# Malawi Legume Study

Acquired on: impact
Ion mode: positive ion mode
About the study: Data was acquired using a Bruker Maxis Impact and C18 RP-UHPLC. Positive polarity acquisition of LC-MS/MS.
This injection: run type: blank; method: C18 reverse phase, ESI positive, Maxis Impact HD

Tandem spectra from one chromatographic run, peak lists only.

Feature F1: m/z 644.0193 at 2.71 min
644.0129 100
570.4456 13
582.6266 12
581.8938 10
225.0461 9
313.0166 8
414.7808 8
493.0080 8
547.2325 8
572.2076 8
622.0182 8
533.8889 7
538.8582 7
556.6284 7
596.9516 7
485.9705 7
628.9092 7
482.9585 7
553.3405 7
582.7407 7
292.9517 6
442.8920 6
468.9928 6
530.5301 6
144.9722 6
222.8877 6
356.0358 6
548.8831 6

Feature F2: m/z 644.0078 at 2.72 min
644.0081 100
640.9923 12
337.4174 12
317.9388 12
509.4448 10
419.2611 9
324.9607 8
548.4208 7
626.7819 7
323.9626 7
602.9578 7
613.9722 7
320.9348 6
417.8541 6
623.9962 6
306.0360 6
363.9319 6
555.9991 6
556.0740 6
564.4530 6
494.8120 5
252.0336 5
617.5953 5
340.3653 5
509.5951 5
582.0212 5
641.4532 5
447.0988 5

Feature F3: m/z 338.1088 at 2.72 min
338.1057 100
283.9669 35
135.0611 33
116.9967 27
305.0035 26
292.9616 24
258.9914 23
267.0429 22
309.0175 22
332.2337 20
296.0193 19
142.9525 19
276.0255 19
306.2169 19
152.9764 18
236.9002 18
242.9535 18
262.9409 18
321.0197 18
331.2245 18
147.0494 17
212.9431 16
294.9039 16
314.8788 16
309.9114 15
230.9277 14

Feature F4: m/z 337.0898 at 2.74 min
129.8763 100
297.0011 82
235.8921 80
210.8887 75
173.0115 66
255.0776 64
304.8857 64
196.9967 61
266.9913 59
91.0554 55
252.8667 55
322.3176 55
170.9797 52
292.1175 52
310.9079 50
192.9995 48
304.1349 45
285.0019 43
305.9455 43
184.9848 41
304.1661 41
178.9937 39

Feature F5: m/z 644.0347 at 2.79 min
622.0322 100
607.4485 75
575.8340 68
425.7556 64
185.9474 63
556.5589 59
356.8098 56
506.5305 56
551.3547 56
465.9953 54
520.9006 53
587.1942 53
512.3140 51
542.6094 47
635.0425 47
140.0704 46
475.9033 44
531.5504 44
264.8951 42
445.8080 42
542.9028 42
607.2838 42
310.9720 41
601.3810 41
105.0321 39
411.8093 39
602.7772 39
628.8270 39

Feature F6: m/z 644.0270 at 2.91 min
557.0770 100
599.9321 92
474.9093 89
589.1631 89
428.0774 84
497.1044 84
467.9302 82
493.9047 82
522.8931 82
604.4622 82
403.3365 76
86.0989 74
640.9581 74
321.2202 68
324.6916 68
557.2953 68
577.5728 68
641.3255 66
496.4364 63
586.3030 63
505.4348 61
172.9370 58
289.9447 58
468.8532 58
600.9935 53
641.9874 53
481.1083 50
522.0185 50

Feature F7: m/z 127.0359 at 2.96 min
127.0376 100
102.9696 49
84.9622 39
108.0481 11
94.0301 9
120.9795 8

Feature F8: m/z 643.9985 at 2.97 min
641.0066 100
470.9489 72
268.8732 60
277.9190 60
360.7603 60
432.4188 60
224.0651 58
473.8824 56
164.9882 54
379.4592 54
584.3089 51
622.0052 49
609.3326 47
235.0111 46
391.6578 44
527.4940 44
101.0337 42
340.9894 42
373.0177 42
416.7419 42
551.9080 42
633.9439 42
362.7996 40
489.1186 40
492.5269 40
639.9614 40
564.7399 39
620.8028 39

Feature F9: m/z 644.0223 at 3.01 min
561.7777 100
579.1049 98
578.8157 88
641.7925 83
339.8368 80
477.9811 80
563.4656 76
428.9928 73
641.3838 73
574.9691 71
158.9993 68
602.0103 68
443.0791 63
508.1844 63
516.6841 63
251.9787 61
465.9689 61
263.8934 59
420.9891 59
578.4264 59
622.0067 59
333.9293 56
349.2331 56
456.9841 56
504.8643 56
387.9411 54
497.4039 54
603.0805 54

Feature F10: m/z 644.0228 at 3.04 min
402.9374 100
403.8737 100
470.6522 100
241.0063 86
508.8595 83
308.8160 77
568.8795 77
464.8309 71
497.3663 69
502.6541 69
487.0862 66
544.3718 66
322.0087 63
367.8330 63
544.7792 63
579.9454 63
220.9597 60
313.8310 60
592.8044 60
493.7631 57
209.1262 54
437.9846 54
444.9161 54
537.6765 54
550.9102 54
346.8848 51
404.2250 51
450.0822 51

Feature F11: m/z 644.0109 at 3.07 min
644.0123 100
583.9489 11
382.9659 10
524.9906 9
333.8271 8
603.1700 8
493.1668 7
512.9321 7
207.0148 7
374.8913 7
432.9839 7
572.9243 7
175.0433 7
368.7957 7
523.9219 7
591.7068 7
487.8491 7
505.1964 7
532.4376 6
355.9112 6
208.1355 6
285.8875 6
537.0402 6
414.3715 5
436.9657 5
637.1896 5
351.9583 5
360.9051 5

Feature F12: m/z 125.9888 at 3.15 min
84.9611 100
102.9758 14
120.9779 7
85.9640 5
85.0672 5

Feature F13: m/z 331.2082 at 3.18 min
331.2057 100
294.9312 10
290.0136 10
304.0209 10
329.1882 10
278.9759 9
312.3373 9
163.0762 8
151.1519 8
270.8958 8
251.1076 8
235.0155 7
266.9445 7
218.9055 7
249.9892 6
274.9001 6
149.0528 6
152.1048 6
269.9286 6
263.0376 6
186.9748 6
232.9155 6
273.1059 6
305.2000 6
263.0777 5
291.9460 5
218.9508 5
297.0293 5

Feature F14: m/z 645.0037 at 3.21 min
232.9265 100
454.9221 77
488.8526 75
586.0707 75
420.9958 73
436.8625 70
577.7604 68
301.8595 66
446.9042 66
468.5493 66
511.1210 61
314.9641 57
535.9570 57
335.0019 55
636.2034 55
332.9866 52
497.9653 52
530.7743 52
570.9748 50
489.9311 48
621.9901 48
519.9276 45
534.9883 45
535.1169 45
603.0217 45
145.0293 43
510.1070 43
627.2608 43

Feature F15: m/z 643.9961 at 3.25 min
446.9353 100
592.1719 100
496.9211 97
517.8843 94
556.9360 91
308.8923 83
381.9966 83
83.0261 80
602.0410 77
609.3238 77
622.0243 77
321.8305 74
434.0373 74
501.2967 74
484.8783 71
567.9850 71
582.0098 71
263.0406 69
552.6419 69
192.9362 66
538.8795 66
601.8201 66
457.8231 63
528.9390 63
232.9568 60
305.9774 60
383.3903 60
603.0354 60

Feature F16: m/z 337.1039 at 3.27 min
337.1008 100
331.2185 13
275.9676 10
285.0593 9
299.0937 9
83.9983 7
316.0968 7
117.9973 6
190.9879 6
246.0272 6
152.8910 6
259.9761 6
181.0117 5
125.0834 5
141.0686 5
290.8017 5
335.1132 5
218.7726 5
279.9910 5
89.0585 4
129.0189 4
166.0836 4
136.0703 4
181.1103 4
313.2099 4
250.9398 4
281.9745 4
335.1585 4

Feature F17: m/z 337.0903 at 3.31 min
331.2167 100
189.0028 68
258.9131 64
265.9722 61
308.9302 56
134.0641 54
243.1015 53
272.9649 53
296.8969 53
182.0129 49
294.9814 46
232.8860 41
235.9008 41
328.9354 41
288.0430 39
320.1963 39
335.1605 37
175.1116 36
319.2139 36
248.9029 34
272.2881 34
274.9157 34
304.0061 34
128.9809 32
252.9453 32

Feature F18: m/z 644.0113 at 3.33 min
644.0114 100
641.0043 11
321.7879 8
291.1702 7
390.8088 7
641.1120 7
519.5134 7
204.9503 6
517.5229 6
534.3357 6
347.4176 5
510.9843 5
554.7700 5
568.9615 5
543.2823 5
566.4487 5
448.3350 5
579.8480 5
597.8073 5
602.9884 5
310.9166 5
367.0332 5
514.3054 5
323.0666 5
346.9132 5
419.0877 5
301.0921 4
568.2629 4

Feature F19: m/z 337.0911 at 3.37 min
331.2078 100
314.1117 67
267.9146 50
324.1433 47
293.0128 44
311.0163 44
241.0343 39
276.9602 39
314.9163 36
300.9796 33
136.9177 31
237.0744 31
327.1662 31
166.9077 30
210.9446 30
286.9997 30
331.9133 30
157.9086 29
230.0278 29
268.9663 29
167.0096 27
219.0120 27
115.9554 26
135.0117 26
282.2266 26
320.1448 26
203.0502 24
285.8682 24

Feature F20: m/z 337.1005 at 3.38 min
337.1046 100
284.8694 10
274.8904 9
309.0356 7
206.9823 7
324.1400 7
331.2166 7
254.9315 6
332.2229 6
259.9312 6
201.0012 6
305.0016 6
195.0694 6
272.0117 6
290.8107 6
325.8696 5
272.9384 5
308.8770 5
314.0760 5
221.0475 5
268.9285 4
180.1311 4
266.9054 4
235.1372 4
238.9442 4
286.9436 4
234.9064 4
311.0880 4

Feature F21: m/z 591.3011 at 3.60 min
343.1646 100
344.1553 15
411.8199 12
476.8799 12
585.9249 11
514.8554 11
137.0001 11
397.0629 11
427.8636 11
487.6929 11
284.8681 10
312.0518 10
540.4726 10
435.5147 9
449.2210 9
475.9148 9
516.4526 9
342.8120 9
493.3230 9
252.8976 8
321.0014 8
253.9059 8
467.2261 8
502.2141 8
377.0338 7
556.5575 7
501.9464 7
519.9106 7

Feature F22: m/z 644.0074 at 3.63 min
644.0125 100
641.0105 10
534.0699 8
454.5128 7
469.7938 7
485.0503 7
191.0408 7
412.7189 7
543.0115 7
353.2065 7
528.5511 7
576.8663 7
583.8856 7
265.1003 6
422.2067 6
168.9920 6
550.0038 6
170.8745 6
408.7930 6
436.1945 6
126.0540 6
162.9227 6
216.0881 6
282.9294 6
512.0305 6
604.1033 6
267.0625 5
552.4352 5

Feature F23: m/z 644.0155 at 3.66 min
644.0071 100
353.0147 12
136.0081 11
519.0338 11
568.0632 11
602.0260 11
258.0338 11
543.1105 11
543.9892 11
496.9906 10
201.0076 10
441.1320 10
566.9945 10
246.8754 10
427.4572 10
491.8104 10
351.8641 9
548.9374 9
522.4500 8
621.0401 8
247.9291 8
418.0681 8
620.0359 8
230.7609 8
407.2251 8
502.2328 8
586.1492 8
305.0300 7

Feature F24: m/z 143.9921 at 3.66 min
122.0187 100
84.9535 10
81.0303 7
104.0138 7
114.9632 7
117.9567 5

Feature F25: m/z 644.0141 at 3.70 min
644.0140 100
362.4298 10
572.0268 10
534.8122 10
558.3523 10
479.0688 9
571.1970 9
420.9081 9
524.9362 9
557.8273 9
560.2212 9
472.5633 8
550.0862 8
400.2461 8
431.8522 8
617.7200 8
179.9083 8
253.9276 8
406.7453 8
446.8290 8
477.9826 8
444.9022 7
491.9414 7
496.9424 7
560.7668 7
598.0239 7
599.1409 7
641.5641 7

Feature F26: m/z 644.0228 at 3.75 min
532.8896 100
438.3737 92
531.0261 90
578.9943 87
222.9660 82
120.0811 75
412.9317 75
502.1131 72
363.4377 70
492.7369 70
420.7827 67
507.5021 67
600.6620 67
485.8865 62
587.9334 62
557.2231 60
162.9156 55
381.0693 55
445.3186 55
495.5185 55
511.2406 55
630.2349 55
637.0289 55
433.8270 52
440.6813 52
530.0003 52
577.0493 52
289.1783 50

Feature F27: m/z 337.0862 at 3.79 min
301.1252 100
331.2131 100
237.9439 90
309.9695 78
329.8905 76
311.9458 73
128.9824 71
98.9855 68
186.9147 66
154.9973 63
193.9882 59
330.9650 59
144.9925 56
316.0475 56
274.9075 51
313.9124 51
335.2027 49
279.0227 46
309.0136 46
320.8721 44
325.0818 41
224.9401 39

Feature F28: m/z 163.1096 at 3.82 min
149.0646 100
145.1033 21
144.8174 18
119.0138 18
139.9808 17
79.0212 16
150.0552 16
116.0241 14
109.1003 13
163.1070 12
128.0515 11
137.0585 11
127.0943 10
151.0260 10
151.0590 10
131.0570 10
75.0270 9
146.9960 9
157.9882 8

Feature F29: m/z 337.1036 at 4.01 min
337.1020 100
331.2144 15
275.9471 12
295.0153 11
293.9059 10
333.2497 10
204.0218 9
230.0169 9
163.0229 8
246.9164 8
249.1395 8
333.8804 8
216.9594 8
100.0469 7
186.9939 7
331.0317 7
332.9158 7
313.9072 6
215.0191 6
288.1101 6
189.0031 5

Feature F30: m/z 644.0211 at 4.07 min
644.0117 100
613.1937 14
508.0651 12
602.0180 12
347.1285 10
151.0063 10
332.8007 8
358.8975 8
460.8524 8
466.2537 8
369.4231 7
376.3046 7
522.7913 7
542.2374 7
576.4421 7
589.0592 7
352.9560 7
569.5278 7
569.5801 7
599.0327 7
341.1807 7
351.8899 7
498.4361 7
526.6865 7
279.0474 6
296.8026 6
466.9070 6
608.0246 6

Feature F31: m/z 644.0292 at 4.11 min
514.9471 100
604.1074 100
442.9843 94
552.9401 94
567.0989 94
590.5234 86
597.0036 83
311.2991 80
384.1696 80
446.9864 80
538.3653 80
582.4136 77
625.0015 74
98.9852 71
357.9939 71
360.9576 71
559.0480 71
602.8389 71
615.2250 71
406.8439 69
437.4648 69
549.1586 69
555.1700 69
174.9889 66
182.9940 66
477.5689 66
543.6543 66
572.8994 66

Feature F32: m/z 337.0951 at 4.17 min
162.9167 100
310.8774 91
277.1567 89
335.2513 75
215.0593 73
284.0146 73
155.8944 70
169.0259 68
224.9383 68
300.8635 66
294.9200 59
99.0807 57
206.9136 57
224.0983 57
250.9320 52
276.9655 50
165.0180 48
203.9690 48
332.2143 48
151.0556 45
152.9823 45
331.2203 45
194.0237 43
244.0512 43
84.9606 41
313.9148 41
332.9754 41
188.9362 39

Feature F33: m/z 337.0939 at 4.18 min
314.1791 100
250.9478 73
241.9314 71
281.8986 71
310.8396 71
290.8866 69
294.0974 58
136.0060 53
240.8629 53
270.0542 53
270.9255 53
118.0007 51
133.1029 51
225.1177 51
184.0394 49
318.1410 49
221.0449 47
278.9803 47
325.1653 47
156.9353 44
218.8516 44
272.9832 44
274.9181 44
331.1475 44
232.9259 42
317.2021 42
332.1765 42
292.9538 40

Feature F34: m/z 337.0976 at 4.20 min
331.2126 100
183.0111 73
258.1527 73
259.9393 70
246.2991 68
132.1604 64
121.9888 61
323.9374 61
232.1055 59
277.0011 59
328.9093 59
274.1446 50
249.0418 48
173.1212 45
331.1855 45
335.1795 43
149.0092 41
223.0252 41
297.1118 41
308.8989 41
332.2160 41
95.0524 39

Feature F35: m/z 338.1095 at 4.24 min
338.1073 100
290.9535 58
280.9547 45
321.0426 45
250.9070 43
319.0476 43
320.7551 43
199.1050 42
243.0875 40
171.0870 38
215.9832 38
291.9923 38
253.0728 37
302.0103 34
203.0051 32
265.0262 32
300.9251 32
302.9401 31
309.0537 31
316.1270 31
124.9853 29
299.8909 28
331.2227 28
336.3357 28
229.0691 26
121.0645 25

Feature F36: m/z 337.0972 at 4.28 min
337.1001 100
331.2169 18
307.9969 10
229.1370 8
330.9186 8
264.1184 8
179.1770 7
229.2113 7
84.9616 7
223.0104 7
295.2429 7
335.1467 7
248.9943 6
272.9055 6
137.9636 6
264.9365 6
283.0935 6
252.1265 6
335.2354 6
198.8835 6
261.1382 6
304.9543 6
312.8260 6
316.9244 6
154.9441 5
283.9921 5
285.0122 5
303.0318 5

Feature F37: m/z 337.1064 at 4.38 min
337.1015 100
275.9154 7
326.0877 6
331.2206 6
222.9365 6
292.9191 6
298.9853 6
176.8983 5
285.9790 5
289.9256 5
316.9839 5
232.9275 5
320.9242 5
193.0387 5
257.1302 5
119.0143 4
227.9764 4
242.9272 4
285.9549 4
172.9539 4
173.8623 4
289.1392 4
289.3024 4
292.8873 4
186.8569 4
285.0006 4
124.9311 3
313.1978 3

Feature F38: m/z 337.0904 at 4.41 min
331.2125 100
275.0728 51
169.0076 50
218.8731 39
312.9079 39
99.9875 36
327.3666 36
125.0240 35
133.9707 35
154.9300 33
268.9799 31
310.3812 31
95.0479 30
272.1229 27
285.9885 27
199.8743 25
259.9054 24
279.0898 24
314.0866 24
216.1798 21
213.0359 20
238.9753 20
233.0413 19

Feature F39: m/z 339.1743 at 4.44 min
337.1023 100
331.2138 14
206.9740 11
215.9482 10
337.1669 10
288.9300 9
105.0365 9
277.0765 9
278.1430 9
336.9948 9
198.9426 8
288.9885 7
297.9316 7
239.0785 7
308.0091 6
316.9441 6
226.9221 6
273.2556 6
298.0947 6
172.0002 6
178.0495 6
337.1961 6
317.0858 5

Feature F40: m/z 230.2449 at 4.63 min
230.2449 100
180.1325 13
197.0939 13
219.0198 10
74.9339 9
209.0429 9
224.9959 9
83.0877 8
207.0194 8
204.1157 7
213.2384 7
178.0100 7
205.1757 7
167.9500 5

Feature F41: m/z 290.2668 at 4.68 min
290.2645 100
242.2480 16
277.0113 13
239.0370 9
270.1331 8
245.1683 7
271.1142 7
241.2364 7
245.9880 7
257.9725 7
226.9673 6
246.0169 6
260.9245 6
246.2395 6
195.0180 5
208.8759 5
230.1335 5
280.9233 5
162.0059 5
249.1112 5
257.0890 5
272.2569 5
246.1705 5
249.0131 5
254.0454 5
192.8828 4

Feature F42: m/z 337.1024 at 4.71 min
337.1014 100
331.2190 9
133.0896 7
151.9800 7
318.9214 6
295.9079 6
222.1032 6
114.9182 6
245.9211 6
276.8317 6
188.9755 5
265.1817 5
335.1023 5
259.1871 5
263.1978 5
84.9606 5
159.0001 5
272.9591 5
332.2099 5
212.9169 4
228.9115 4
283.7647 4
189.8660 4
222.9236 4
295.2176 4
206.9181 4
247.0794 4
268.8959 4

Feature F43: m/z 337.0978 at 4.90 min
337.1024 100
331.2103 11
302.2450 10
325.7234 8
332.2112 8
239.9974 7
152.8938 7
143.0832 7
172.9563 7
323.0434 7
123.0782 6
173.0132 6
320.8585 6
269.9268 5
296.0761 5
335.2120 5
258.8880 5
287.9467 5
229.0195 5
252.8984 5
207.8740 4

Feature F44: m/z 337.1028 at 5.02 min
337.0995 100
331.2119 19
289.0893 10
182.9609 8
286.0976 8
132.9692 7
335.1795 7
332.1786 6
289.0115 5
330.9362 5
187.0770 5
250.9373 5
291.8677 5
171.9249 5
233.0822 5
271.1508 5
312.8972 4
316.9991 4
317.1956 4
278.0307 4
332.9336 4
154.0182 4
279.9111 4
304.9260 4
279.9539 4
176.9426 3

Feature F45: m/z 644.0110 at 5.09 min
644.0129 100
536.9426 15
566.6540 11
379.0354 10
542.9036 10
337.0370 9
576.4512 9
162.1148 9
223.9443 9
488.0299 9
574.7914 9
589.4919 9
605.8374 9
586.8824 9
177.0261 8
551.1268 8
142.1222 8
171.0622 8
390.8810 8
185.9898 8
548.9816 8
590.2767 8
285.1203 7
609.5714 7
276.1943 7
343.2198 7
448.8680 7
474.0288 7

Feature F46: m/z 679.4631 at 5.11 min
679.4620 100
340.9269 12
274.0114 11
573.9672 11
258.9198 10
334.8426 10
588.7968 10
622.5427 10
294.9846 10
522.6609 10
579.4935 10
175.0260 9
315.8538 9
204.9980 9
639.2800 9
609.5591 8
537.9567 8
339.2186 8
537.4680 8
544.9719 8
677.3945 7
192.9644 7
361.0327 7
445.1637 7
466.6896 7
579.8830 7
621.3948 7
626.8316 7

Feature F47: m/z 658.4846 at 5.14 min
117.0915 100
175.1317 68
233.1743 63
115.0786 18
175.1064 15
470.0173 14
195.0063 13
630.2853 13
135.0992 12
407.2920 12
477.1072 12
612.0032 11
223.0918 11
295.0905 11
366.8484 11
446.3944 11
610.9911 11
291.2021 11
582.8326 11
118.0946 10
615.0162 10
355.0376 10
268.1315 10
417.0748 10
503.7184 10
598.1002 10
291.2210 9
304.9259 9

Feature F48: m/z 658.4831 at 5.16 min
117.0914 100
175.1288 43
115.0750 40
233.1659 25
118.0967 19
523.1835 11
551.0518 10
209.1156 10
480.9402 9
163.0387 9
346.9651 9
408.2986 9
117.0662 8
135.0992 8
176.1328 8
500.7692 8
309.2358 8
99.9904 7
489.9643 7
349.2572 7
169.0220 7
266.8869 7
478.0541 7
577.0998 6
252.1965 6
494.2652 6
549.1567 6
605.0344 6

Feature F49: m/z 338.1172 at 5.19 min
331.2132 100
264.7724 88
84.9608 75
319.1927 73
237.9255 71
306.0457 71
99.9891 69
334.9186 67
163.0705 58
311.9420 52
297.0465 50
224.9551 48
275.0273 46
286.9935 46
310.8767 46
314.9399 44
320.1429 42
169.0444 40
263.1957 35
312.8524 35
259.1077 33

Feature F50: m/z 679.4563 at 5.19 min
679.4596 100
374.6934 6
529.1436 6
677.0447 5
329.3593 5
639.3081 5
316.8520 5
444.1005 4
538.9276 4
125.0720 4
629.6764 4
595.0992 4
677.5641 4
119.0024 4
361.0288 4
626.1354 4
273.0035 3
397.0100 3
553.7294 3
560.9506 3
622.0453 3
629.2139 3
636.9688 3
396.9562 3
634.9700 3
641.6056 3
660.0163 3
531.5318 3

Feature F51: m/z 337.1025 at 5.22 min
337.1045 100
249.1565 11
246.9493 9
183.9554 9
221.1332 9
268.9103 8
287.8055 7
247.9426 7
289.1671 7
188.9731 6
277.0076 6
214.9932 6
251.0659 6
150.0128 5
294.9461 5
258.8854 5
